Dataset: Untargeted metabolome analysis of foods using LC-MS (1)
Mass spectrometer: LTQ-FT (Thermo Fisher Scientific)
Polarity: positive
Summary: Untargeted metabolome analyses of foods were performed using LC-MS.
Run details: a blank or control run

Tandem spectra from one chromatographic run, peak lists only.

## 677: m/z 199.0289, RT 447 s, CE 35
157.8745  100; 110.9795  24; 181.1155  19; 96.9924  12; 106.8647  11; 120.9456  9
100.0161  8; 114.0840  7; 180.1638  7; 161.1798  5; 110.1342  5; 126.0280  5
124.0071  5; 142.9470  5; 69.0059  4; 139.1083  4; 84.0941  4; 95.0443  3
80.9452  3

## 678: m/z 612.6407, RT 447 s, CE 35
357.2190  100; 551.4022  33; 595.8384  22

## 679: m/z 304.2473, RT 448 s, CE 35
287.0546  100; 263.8746  44; 263.1263  41; 223.0426  41; 199.0455  29; 258.8803  23
276.8734  20; 286.2937  20; 218.7874  19; 283.7277  17; 144.9815  9; 280.8056  8
170.2184  5; 274.0878  5

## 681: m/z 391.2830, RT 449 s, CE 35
148.9682  100; 279.9795  65; 150.0196  64; 166.9271  42; 260.7307  12; 168.1460  11
261.8077  10; 279.2276  7; 301.7897  7

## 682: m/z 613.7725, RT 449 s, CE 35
595.4830  100; 576.9207  98; 572.1478  95; 517.4962  49; 349.8365  45; 568.3127  45
477.2792  38; 372.7911  37; 535.8628  29; 300.3413  24; 431.2415  24; 458.9846  15

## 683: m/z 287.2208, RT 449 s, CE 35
269.0771  100; 245.8788  70; 199.0866  56; 241.2547  28; 149.0232  26; 171.1570  25
270.2283  22; 137.1022  18; 175.1385  13; 204.7778  11; 243.0161  8; 151.9038  7
163.1253  7; 241.9943  6; 139.9713  6; 84.9866  5; 232.9619  4; 225.0113  4
259.2742  4; 124.9787  4; 282.9763  4

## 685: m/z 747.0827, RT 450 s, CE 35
700.6902  100; 728.8350  44; 465.5392  38

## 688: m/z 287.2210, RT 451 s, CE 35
225.1168  100; 165.1982  99; 259.2823  89; 161.1077  45; 198.9485  43; 252.2357  42
124.9693  41; 129.0923  33; 217.0060  33; 242.2411  27; 233.0792  22

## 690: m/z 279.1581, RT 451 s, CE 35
204.8678  100; 167.0101  13; 238.0784  8; 261.1735  5

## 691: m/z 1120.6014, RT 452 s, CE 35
642.3048  100; 1102.2877  80

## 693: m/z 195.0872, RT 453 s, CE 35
138.0140  100; 177.1368  9; 153.8734  6; 109.8850  6; 151.1471  4; 88.9870  3
122.0723  3

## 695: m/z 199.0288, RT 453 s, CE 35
157.9225  100; 110.9826  33; 180.9690  19; 82.9667  11; 153.0177  9; 114.1331  9
120.9583  8; 171.1938  5; 163.1207  5; 72.0533  5; 127.9019  5; 94.9799  5
124.9265  4; 139.1587  4; 94.0667  4; 135.0235  4; 78.9547  3; 99.9947  3
93.0609  3; 85.9933  3; 121.8759  3

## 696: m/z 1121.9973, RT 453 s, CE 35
990.0499  100; 1122.0134  56; 878.2347  41; 991.0002  28; 766.4911  25; 879.3256  19
344.0580  19; 448.9881  18; 667.0540  18; 890.1218  14; 566.2294  12; 778.1902  8
891.0811  7; 790.0416  5

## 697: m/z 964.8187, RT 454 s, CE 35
946.3640  100; 777.8542  17

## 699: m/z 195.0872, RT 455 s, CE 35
138.0046  100; 177.2195  10; 167.1267  7; 153.9924  7; 163.1839  5

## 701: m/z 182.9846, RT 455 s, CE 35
141.9079  100

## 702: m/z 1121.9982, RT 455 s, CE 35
990.0408  100; 889.9210  44; 877.9122  36; 990.9132  12; 879.0457  12; 778.0198  11
891.1522  9; 746.7957  8; 666.1564  8; 969.9253  8; 745.8245  6; 566.5763  6
708.0284  5; 787.5842  3; 970.5774  3; 858.9027  3

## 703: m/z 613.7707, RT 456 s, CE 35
594.3982  100; 591.1511  31

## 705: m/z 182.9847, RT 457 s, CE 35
141.8836  100

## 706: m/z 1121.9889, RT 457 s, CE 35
990.0740  100; 878.1547  50; 890.2153  36; 991.0787  30; 778.2177  18; 779.1347  9
767.0423  7; 878.9482  5; 858.1466  5; 758.1849  4; 554.1781  4; 783.2844  4
828.0563  4; 790.1089  3; 534.3247  3

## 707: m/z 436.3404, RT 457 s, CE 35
391.1737  100; 394.8305  9; 405.7805  3; 278.9285  3

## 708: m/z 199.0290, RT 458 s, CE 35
157.9871  100; 96.9065  22; 82.9902  13; 110.9899  10; 114.1077  10; 181.1103  7
128.0272  6; 95.0209  6; 68.9273  6; 92.9954  4; 171.0546  4

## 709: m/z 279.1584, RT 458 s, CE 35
204.8288  100; 148.9792  60; 166.9361  35; 233.1261  11; 251.3055  9; 237.7340  9
152.1037  8; 135.1227  6; 252.0231  4

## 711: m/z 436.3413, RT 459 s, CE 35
390.9922  100; 390.0590  20; 148.9632  11

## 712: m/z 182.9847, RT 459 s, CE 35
141.8948  100

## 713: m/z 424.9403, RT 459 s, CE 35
367.8726  100; 404.0852  86; 383.8314  32; 379.0956  29; 409.1823  28; 322.8163  20
401.3291  19; 393.4018  17

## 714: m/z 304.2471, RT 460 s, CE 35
262.9882  100; 286.9069  87; 285.9607  47; 258.8073  37; 276.9474  32; 263.9899  24
280.7502  3; 199.2051  3

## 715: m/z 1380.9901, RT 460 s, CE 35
1275.9836  100; 758.6198  37; 615.2469  20

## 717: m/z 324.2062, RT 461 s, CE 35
268.1622  100

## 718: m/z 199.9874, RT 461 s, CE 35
158.8484  100

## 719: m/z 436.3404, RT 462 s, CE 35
390.8471  100; 391.4933  22

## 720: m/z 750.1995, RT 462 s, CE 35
729.5861  100; 282.8793  34; 518.0400  28; 338.8494  18

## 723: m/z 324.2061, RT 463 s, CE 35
268.2081  100

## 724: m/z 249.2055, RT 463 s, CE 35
173.0497  100; 231.1439  11; 116.9046  9; 203.0446  4; 221.1651  4

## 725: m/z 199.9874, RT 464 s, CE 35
158.8577  100

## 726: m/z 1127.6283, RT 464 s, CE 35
871.1832  100; 658.5881  39; 778.0163  21

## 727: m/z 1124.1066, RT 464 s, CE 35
1101.5820  100; 778.1931  89; 892.4304  69; 492.2844  28

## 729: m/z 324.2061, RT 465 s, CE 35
268.1332  100; 212.1901  3

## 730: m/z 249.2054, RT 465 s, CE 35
172.9124  100; 174.9208  15; 116.9962  8; 231.2435  6; 203.0676  5

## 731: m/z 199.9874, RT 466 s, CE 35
158.8716  100

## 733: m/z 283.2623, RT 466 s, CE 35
155.0414  100; 199.0171  77; 238.1740  54; 169.0301  40; 180.8834  37; 137.1456  37
266.2636  35; 149.0266  32; 122.9568  21; 132.9401  17; 121.0491  11

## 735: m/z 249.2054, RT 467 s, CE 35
172.9815  100; 230.8750  22; 97.1103  16; 209.0451  9; 175.0812  8; 189.1589  7

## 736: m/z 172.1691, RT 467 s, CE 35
130.8915  100; 153.9834  17; 155.1196  7; 148.8699  4

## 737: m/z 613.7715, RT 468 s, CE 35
503.1535  100; 548.9973  22; 475.7006  20

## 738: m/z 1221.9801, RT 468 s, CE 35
1090.0996  100; 978.2181  30; 990.2086  27; 890.2740  24; 1091.1707  15; 746.3162  11
666.0833  9; 778.2585  9; 1071.0510  8; 979.0922  6; 878.0938  6; 958.1537  6
991.3610  5; 858.4072  5; 1069.9419  3

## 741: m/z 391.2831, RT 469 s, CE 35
278.9329  100; 280.0598  91; 149.0417  89; 149.9323  59; 261.1096  42; 166.9083  36
374.9841  34; 168.0149  27; 260.3243  24; 261.7501  21; 350.7491  16; 346.2983  16
333.7702  8; 368.7497  5

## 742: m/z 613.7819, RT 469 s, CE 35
516.6654  100; 551.1960  86; 543.5287  75; 584.2951  75

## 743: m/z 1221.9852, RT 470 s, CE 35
1090.1119  100; 990.0831  68; 1091.2112  23; 878.1504  19; 879.0999  16; 1108.2771  11
778.1969  11; 890.0878  11; 969.9399  9; 977.6932  7; 1069.9819  7; 754.8451  6
991.0775  6; 758.1322  6; 553.5709  5; 979.2638  4; 534.1716  4; 779.1073  3
634.2588  3; 666.1361  3

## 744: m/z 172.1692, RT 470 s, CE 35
130.8786  100

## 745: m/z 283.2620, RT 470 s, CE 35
265.2008  100; 247.2836  65; 241.1693  31; 241.7879  31; 191.2007  26; 109.1086  22
177.0373  14; 267.1823  12; 195.0799  10; 178.2098  9; 227.0825  7; 200.8977  6
152.9059  6; 242.8041  5; 91.0632  5; 120.1040  4; 209.1239  4

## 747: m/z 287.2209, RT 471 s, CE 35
269.1306  100; 225.0692  30; 259.0572  30; 245.7222  26; 222.8953  26; 199.0413  16
270.2014  13; 185.1632  13; 125.0805  11; 227.2201  11; 175.0602  11; 220.9728  10
254.9418  10; 183.0065  9; 201.0041  9; 212.8066  8; 242.2029  7; 113.0824  5
196.8682  4

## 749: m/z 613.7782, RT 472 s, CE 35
437.0266  100; 357.2053  72

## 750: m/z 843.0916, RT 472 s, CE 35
836.4771  100; 828.9810  36; 824.8484  25; 815.5840  17

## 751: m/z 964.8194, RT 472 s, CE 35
942.5820  100

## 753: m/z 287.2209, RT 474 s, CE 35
225.0478  100; 268.9431  79; 246.1442  42; 244.9378  23; 101.0023  22; 264.8195  17
223.1053  11

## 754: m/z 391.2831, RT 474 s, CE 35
279.9554  100; 148.9879  84; 149.9287  32; 166.9574  27; 374.7823  18; 260.9539  13
260.3221  11; 378.3621  8; 319.7821  5; 369.0141  4; 261.8797  4

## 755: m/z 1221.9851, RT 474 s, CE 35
1090.1162  100; 990.0969  43; 978.0359  21; 878.0519  21; 1091.2653  20; 889.9229  13
777.9757  11; 979.0834  11; 991.3342  9; 858.1029  8; 867.2679  7; 1070.1381  7
891.0392  7; 667.1564  6; 766.1036  5; 1149.5212  4; 767.2120  4; 443.0049  4
866.2854  3

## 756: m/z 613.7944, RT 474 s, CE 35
359.1791  100; 583.6571  83; 568.0959  69; 572.2945  55; 559.3194  52; 177.1006  45
595.0506  45; 282.1292  19

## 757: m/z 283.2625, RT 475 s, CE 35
264.9402  100; 239.1281  25; 223.1867  19; 129.1130  12; 148.9554  10; 248.2715  10
153.0593  10; 190.9720  9; 177.1607  9; 107.1463  6; 165.1534  6; 162.8858  6
97.0520  4

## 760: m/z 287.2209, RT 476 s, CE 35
268.9899  100; 266.2665  51; 199.1350  38; 175.1842  37; 195.1654  28; 161.2019  25
227.2177  18; 245.8532  17; 170.9066  15; 231.2772  14; 158.0813  14; 206.9003  12
124.9195  11; 216.9916  7; 251.2681  6; 110.9452  6; 246.8129  6

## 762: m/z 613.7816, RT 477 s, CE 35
558.1943  100; 411.4469  60; 594.9544  52

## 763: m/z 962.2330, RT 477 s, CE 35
952.8581  100

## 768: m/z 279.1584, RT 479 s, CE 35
204.9428  100; 149.0868  23; 261.2028  16; 166.9912  10; 262.1478  8
